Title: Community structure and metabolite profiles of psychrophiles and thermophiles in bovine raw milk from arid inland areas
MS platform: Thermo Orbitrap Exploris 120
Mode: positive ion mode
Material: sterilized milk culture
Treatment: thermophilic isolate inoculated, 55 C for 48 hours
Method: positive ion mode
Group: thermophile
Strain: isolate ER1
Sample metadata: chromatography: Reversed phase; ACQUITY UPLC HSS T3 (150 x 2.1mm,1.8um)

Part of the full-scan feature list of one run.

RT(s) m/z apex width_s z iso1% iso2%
329 350.264 4.9e4 5 3 98 -
329 401.296 4.9e4 4 - - -
329 901.548 3.6e4 2 - - -
329 327.142 1.0e5 3 - - -
329 270.279 8.3e4 3 - - -
329 305.159 6.6e4 2 - - -
329 225.061 6.3e4 3 - - -
329 611.402 4.0e4 3 - - -
330 406.329 2.5e5 30 - - -
330 140.068 1.7e5 18 - - -
330 175.112 9.0e4 2 - - -
330 381.312 4.2e4 3 - - -
330 315.631 4.0e4 2 - - -
331 318.300 5.3e5 4 1 22 -
331 391.209 2.1e5 2 1 20 -
331 402.322 1.4e5 2 1 43 -
331 386.254 4.2e4 2 - - -
331 286.311 2.9e5 3 1 20 -
331 255.159 1.4e5 3 - - -
331 321.146 1.0e5 3 1 28 -
331 362.327 8.0e4 2 - - -
331 326.163 4.1e4 2 - - -
331 292.103 3.4e4 9 - - -
331 374.605 2.5e5 5 3 44 -
331 346.295 1.2e5 2 1 29 -
331 560.903 1.0e5 3 2 60 -
331 372.244 9.4e4 2 - - -
331 302.269 4.0e5 4 1 20 -
331 368.313 9.2e4 2 - - -
331 228.269 6.7e4 3 - - -
331 167.986 3.5e4 16 - - -
332 145.986 4.4e4 8 - - -
332 236.184 4.1e4 10 - - -
332 179.107 7.9e4 2 - - -
332 156.120 4.0e4 12 - - -
332 374.271 3.9e5 5 1 11 -
332 390.358 1.2e5 3 1 29 -
332 407.332 7.5e4 18 - - -
332 665.266 6.4e4 2 - - -
332 102.091 4.1e4 15 - - -
332 744.553 4.0e4 9 - - -
332 174.957 3.9e4 16 - - -
332 261.194 3.7e4 2 - - -
332 542.368 3.6e4 2 - - -
333 327.105 1.2e5 2 - - -
333 193.122 3.7e4 5 - - -
333 308.295 5.3e4 19 - - -
333 141.994 4.7e4 15 - - -
333 315.632 4.5e4 4 - - -
333 393.264 4.0e4 2 - - -
333 124.039 3.7e4 18 - - -
333 231.124 3.7e4 14 - - -
333 350.342 3.5e4 3 - - -
333 251.164 3.5e4 11 - - -
333 262.253 9.3e4 2 - - -
334 345.097 8.4e4 2 - - -
334 381.311 6.1e4 3 - - -
334 199.148 5.4e4 3 - - -
334 402.322 1.3e5 2 - - -
334 418.316 6.4e4 2 - - -
334 339.232 4.7e4 1 - - -
334 666.507 4.1e4 3 - - -
334 225.149 4.1e5 2 1 14 -
334 214.253 1.5e5 3 - - -
334 429.223 6.9e4 5 - - -
334 483.195 6.7e4 2 - - -
334 238.107 5.9e4 3 - - -
334 383.183 5.1e4 5 - - -
334 156.966 4.1e4 12 - - -
334 102.128 3.9e4 14 - - -
335 403.293 1.1e5 2 - - -
335 319.058 6.5e4 2 - - -
335 429.187 5.3e4 2 - - -
335 353.172 5.1e4 4 - - -
335 852.560 4.3e4 4 - - -
335 265.179 3.9e4 4 - - -
335 316.359 3.9e4 2 - - -
335 297.076 1.0e5 2 - - -
335 338.303 8.9e4 5 - - -
335 416.155 6.7e4 3 - - -
335 917.577 4.2e4 13 1 61 -
335 129.102 3.5e4 8 - - -
335 255.232 3.4e4 10 - - -
335 178.123 5.4e4 8 - - -
335 686.440 4.4e4 12 - - -
335 374.363 4.0e4 2 - - -
335 277.216 3.7e4 4 - - -
335 297.167 5.1e5 3 - - -
335 199.015 5.8e4 20 - - -
335 687.443 4.7e4 2 - - -
335 315.123 4.1e4 3 - - -
335 288.254 3.9e4 2 - - -
335 380.210 3.6e4 9 - - -
336 433.182 4.4e5 3 1 22 -
336 461.213 2.7e5 3 1 24 -
336 384.129 6.1e4 3 - - -
336 141.091 4.4e4 4 - - -
336 573.488 4.4e4 10 - - -
336 454.111 4.4e4 3 - - -
336 335.221 3.8e4 10 - - -
336 333.147 3.6e4 2 - - -
336 302.269 2.6e5 3 - - -
336 275.185 1.7e5 3 - - -
336 300.290 1.5e5 5 1 20 -
336 313.274 4.2e4 15 - - -
336 328.285 3.9e4 1 - - -
336 298.171 8.9e4 3 - - -
336 708.511 5.7e4 5 - - -
336 330.500 5.7e4 4 - - -
336 320.243 4.0e4 1 - - -
337 330.300 1.5e5 5 - - -
337 280.189 7.7e4 1 - - -
337 759.222 5.2e4 14 1 71 -
337 891.581 4.5e4 5 - - -
337 142.991 4.2e4 9 - - -
337 321.037 3.7e4 3 - - -
337 264.193 1.6e5 5 - - -
337 297.243 9.1e4 4 - - -
337 744.554 4.3e4 1 - - -
337 235.169 4.0e4 16 - - -
337 816.649 3.8e4 9 - - -
337 539.164 3.5e4 8 - - -
337 623.918 2.9e5 2 2 74 -
337 265.105 1.8e5 3 - - -
337 279.232 1.1e5 7 - - -
337 344.280 8.6e4 3 - - -
337 875.587 4.7e4 10 - - -
337 299.184 4.5e4 2 - - -
337 156.991 1.5e5 51 - - -
337 321.227 6.4e4 1 - - -
337 447.099 4.5e4 2 - - -
337 429.089 4.2e4 15 - - -
337 225.185 3.5e4 4 - - -
338 184.986 4.3e5 72 - - -
338 242.212 2.5e5 4 - - -
338 343.210 1.5e5 3 - - -
338 286.274 1.2e5 3 - - -
338 565.183 1.1e5 3 - - -
338 725.594 1.1e5 1 - - -
338 230.140 7.4e4 16 - - -
338 175.955 6.9e4 29 - - -
338 184.485 6.5e4 3 - - -
338 382.329 6.4e4 2 - - -
338 790.628 5.0e4 3 - - -
338 293.211 4.6e4 5 - - -
338 360.347 5.5e5 3 1 23 -
338 300.326 3.2e5 3 1 20 -
338 271.188 3.2e5 3 - - -
338 393.619 1.5e5 5 3 75 -
338 262.253 1.1e5 3 - - -
338 383.332 6.0e4 1 - - -
338 911.558 5.5e4 4 - - -
338 119.528 4.9e4 17 - - -
338 207.018 1.6e5 48 - - -
338 277.180 1.3e5 3 - - -
338 140.986 1.0e5 47 - - -
338 249.206 9.5e4 2 - - -
338 140.996 8.8e4 28 - - -
338 166.989 8.4e4 6 - - -
338 887.510 7.7e4 2 - - -
338 165.983 6.9e4 6 - - -
338 625.418 6.0e4 3 - - -
338 441.373 5.6e4 8 - - -
338 267.196 4.7e4 11 - - -
338 137.046 4.1e4 8 - - -
338 332.095 3.8e4 7 - - -
338 891.726 3.6e4 16 - - -
339 139.988 3.3e5 72 - - -
339 115.964 1.6e5 37 - - -
339 162.967 1.2e5 31 - - -
339 184.002 9.8e4 37 - - -
339 331.916 9.1e4 16 - - -
339 282.279 8.8e4 5 - - -
339 114.016 8.7e4 9 - - -
339 549.255 8.1e4 2 - - -
339 698.481 6.4e4 3 - - -
339 359.241 6.0e4 4 - - -
339 134.973 5.8e4 12 - - -
339 141.994 5.2e4 2 - - -
339 433.353 1.4e5 2 - - -
339 566.280 1.3e5 2 - - -
339 224.107 9.1e4 4 - - -
339 130.966 5.0e4 5 - - -
339 571.236 4.6e5 3 1 30 -
339 116.962 2.7e5 43 - - -
339 112.520 1.5e5 6 - - -
339 360.280 8.9e4 8 3 86 -
339 378.942 5.2e4 2 - - -
339 137.107 4.9e4 2 - - -
339 519.821 2.6e5 2 2 60 -
339 132.531 1.3e5 2 - - -
339 430.987 7.1e4 2 - - -
339 184.485 4.5e4 2 - - -
339 210.185 3.8e4 4 - - -
340 175.148 4.1e4 2 - - -
340 171.138 3.8e4 4 - - -
340 460.270 2.8e5 2 1 24 -
340 432.238 1.1e5 2 - - -
340 708.511 6.1e4 2 - - -
340 679.283 5.5e4 2 - - -
